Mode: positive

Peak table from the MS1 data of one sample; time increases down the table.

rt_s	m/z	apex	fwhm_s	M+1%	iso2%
324	161.081	5.0e4	11	-	-
324	354.176	4.3e4	7	-	-
324	1269.932	4.0e4	6	260	-
325	291.098	2.4e5	8	-	-
325	1283.080	8.8e4	9	-	-
325	669.792	8.6e4	13	-	-
325	1359.116	5.5e4	7	-	-
325	856.395	4.3e4	7	-	-
326	662.262	2.1e5	19	-	-
326	1277.595	1.6e5	16	109	-
326	1281.587	1.5e5	14	117	-
326	481.113	9.8e4	21	-	-
326	1297.060	8.1e4	11	149	-
326	828.437	7.5e4	15	-	-
326	755.421	6.0e4	12	-	-
326	1264.609	5.0e4	6	201	-
326	1357.614	4.2e4	12	208	-
327	390.709	1.8e5	6	-	-
327	269.199	1.6e5	8	-	-
327	391.211	1.4e5	11	-	-
327	457.155	1.3e5	19	-	-
327	696.437	1.2e5	6	-	-
327	1064.526	1.1e5	9	53	-
327	1160.578	1.1e5	7	130	-
327	573.754	1.1e5	16	62	-
327	634.395	1.0e5	8	51	-
327	1068.558	1.0e5	8	59	-
327	839.334	9.2e4	29	51	-
327	238.191	9.0e4	7	-	-
327	116.728	8.5e4	9	-	-
327	500.738	8.2e4	14	-	-
327	269.482	8.2e4	7	-	-
327	266.931	7.4e4	7	-	-
327	432.129	7.0e4	6	-	-
327	479.432	6.8e4	9	-	-
327	412.321	5.6e4	16	-	-
327	941.509	5.5e4	9	-	-
327	495.240	5.5e4	13	-	-
327	349.071	4.3e4	7	-	-
327	544.299	3.3e4	8	-	-
327	491.189	2.7e4	9	-	-
328	536.768	2.5e5	11	51	-
328	442.180	1.4e5	9	-	-
328	566.760	1.3e5	19	66	-
328	608.379	1.2e5	9	43	-
328	466.192	1.0e5	7	-	-
328	470.260	9.0e4	7	-	-
328	219.102	6.8e4	6	-	-
328	608.255	5.6e4	7	-	-
328	557.379	5.6e4	6	-	-
328	472.343	3.5e4	9	-	-
328	577.373	3.4e4	6	-	-
328	446.326	3.3e4	8	-	-
328	116.840	3.1e4	7	-	-
330	543.296	1.8e5	9	47	-
330	574.374	1.1e5	11	41	-
330	268.188	9.9e4	7	-	-
330	286.238	8.1e4	9	-	-
330	431.530	7.8e4	17	117	-
330	268.218	7.0e4	9	-	-
330	814.543	4.0e4	5	-	-
331	544.756	2.3e5	11	50	-
331	440.191	7.8e4	8	-	-
331	1030.521	7.6e4	9	40	-
331	527.763	5.2e4	16	69	-
331	533.284	4.0e4	5	-	-
331	620.321	2.7e4	5	-	-
332	1032.537	2.1e5	16	-	-
332	592.384	2.0e5	21	-	-
332	416.352	1.4e5	7	27	-
332	526.294	9.3e4	7	62	-
332	525.286	7.6e4	14	-	-
332	648.374	4.1e4	5	-	-
332	1169.076	4.1e4	12	-	-
332	566.428	3.7e4	9	-	-
332	427.193	3.2e4	7	-	-
332	114.951	3.2e4	5	-	-
332	409.162	3.1e4	19	-	-
333	448.342	2.5e5	7	22	-
333	700.271	1.5e5	10	39	-
333	592.224	1.5e5	8	-	-
333	857.345	1.4e5	8	38	-
333	1066.543	1.0e5	9	55	-
333	430.332	9.9e4	10	27	-
333	449.108	8.5e4	7	-	-
333	740.463	4.8e4	5	-	-
333	535.750	4.1e4	10	70	-
333	633.122	3.6e4	7	-	-
333	597.180	3.6e4	7	-	-
333	717.304	3.4e4	6	-	-
334	542.289	1.7e5	7	65	-
334	916.489	1.6e5	7	50	-
334	695.292	1.2e5	11	34	-
334	379.249	9.2e4	7	40	-
334	865.308	5.4e4	7	-	-
334	440.152	3.3e4	8	-	-
334	538.205	3.3e4	8	-	-
334	540.220	2.9e4	8	-	-
334	501.210	2.6e4	5	-	-
335	567.171	8.5e4	8	-	-
335	405.118	6.2e4	8	-	-
335	320.186	3.8e4	8	-	-
335	613.153	3.7e4	7	-	-
335	459.199	3.3e4	5	-	-
335	1196.607	3.1e4	6	59	-
335	695.364	3.0e4	8	-	-
335	552.753	2.9e4	12	-	-
335	443.225	2.8e4	5	-	-
336	317.065	7.3e4	6	-	-
336	625.176	6.5e4	7	33	-
336	577.226	3.6e4	5	-	-
336	349.258	3.5e4	8	-	-
336	476.289	3.1e4	6	-	-
337	784.448	2.7e5	7	39	12
337	302.232	1.4e5	6	-	-
337	1033.540	1.1e5	15	-	-
337	277.216	9.3e4	8	-	-
337	622.395	9.0e4	7	37	-
337	629.315	8.1e4	9	62	-
337	542.236	8.0e4	7	25	-
337	331.248	7.3e4	7	-	-
337	295.227	7.0e4	7	-	-
337	549.267	6.4e4	8	-	-
337	772.448	6.3e4	8	37	-
337	665.281	5.9e4	9	42	-
337	533.293	5.4e4	7	-	-
337	526.263	3.8e4	6	-	-
337	1228.598	3.3e4	9	-	-
337	448.211	2.8e4	6	-	-
339	324.217	1.1e5	7	-	-
339	616.340	5.1e4	8	84	-
339	312.123	4.8e4	7	-	-
339	342.227	4.4e4	7	-	-
339	634.271	4.2e4	7	-	-
339	624.411	4.0e4	6	-	-
339	639.780	3.7e4	8	63	-
339	631.792	3.4e4	16	-	-
340	149.646	1.4e5	6	-	-
340	401.262	1.1e5	8	36	-
340	409.390	6.9e4	9	21	-
340	224.201	6.4e4	7	-	-
340	481.168	6.1e4	11	-	-
340	503.191	4.6e4	7	-	-
340	385.390	4.5e4	10	-	-
340	536.203	4.3e4	6	-	-
340	299.283	4.0e4	8	42	-
340	711.287	3.7e4	12	-	-
340	392.749	3.3e4	7	-	-
340	784.490	3.0e4	5	-	-
340	180.086	2.9e4	58	-	-
340	754.424	2.8e4	8	-	-
340	524.203	2.6e4	9	-	-
341	1284.623	1.3e5	9	58	-
341	497.142	1.2e5	6	16	-
341	677.282	7.0e4	10	-	-
341	666.421	6.7e4	8	41	-
341	918.472	5.6e4	7	34	-
341	918.552	3.6e4	10	79	-
341	559.158	3.6e4	6	-	-
341	637.334	3.5e4	7	40	-
341	1277.616	3.1e4	6	109	-
341	492.244	2.7e4	13	-	-
342	828.474	1.6e5	7	48	-
342	476.213	1.0e5	7	20	-
342	651.328	7.4e4	8	80	-
342	481.448	6.2e4	14	28	-
342	319.489	5.5e4	8	48	-
342	409.090	5.3e4	8	-	-
342	653.805	3.6e4	6	-	-
342	393.116	3.3e4	7	-	-
342	537.124	2.6e5	6	21	-
342	102.280	8.7e4	8	-	-
342	762.206	4.0e4	8	33	-
342	312.301	3.6e4	9	-	-
342	229.628	3.4e4	8	-	-
342	910.477	2.6e4	6	-	-
343	855.330	5.1e4	17	40	-
343	520.239	3.9e4	9	-	-
344	570.284	1.3e5	8	52	-
344	433.113	6.4e4	7	-	-
344	271.060	5.8e4	6	-	-
344	462.227	3.3e4	7	-	-
344	665.325	2.9e4	6	-	-
345	1122.534	1.7e5	8	64	19
345	504.332	1.3e5	10	25	-
345	571.101	5.1e4	8	-	-
345	871.841	4.9e4	7	65	-
345	1144.515	4.5e4	6	49	-
345	853.314	4.0e4	16	57	-
345	518.124	3.0e4	7	-	-
345	572.761	2.8e4	10	-	-
345	580.748	2.7e4	10	-	-
345	362.290	2.6e4	13	-	-
346	517.375	2.3e5	8	26	-
346	1108.554	2.0e5	7	52	-
346	153.018	1.7e5	6	-	-
346	423.275	1.1e5	6	38	-
346	634.395	1.0e5	7	34	-
346	563.294	9.6e4	8	76	-
346	490.353	8.9e4	7	25	-
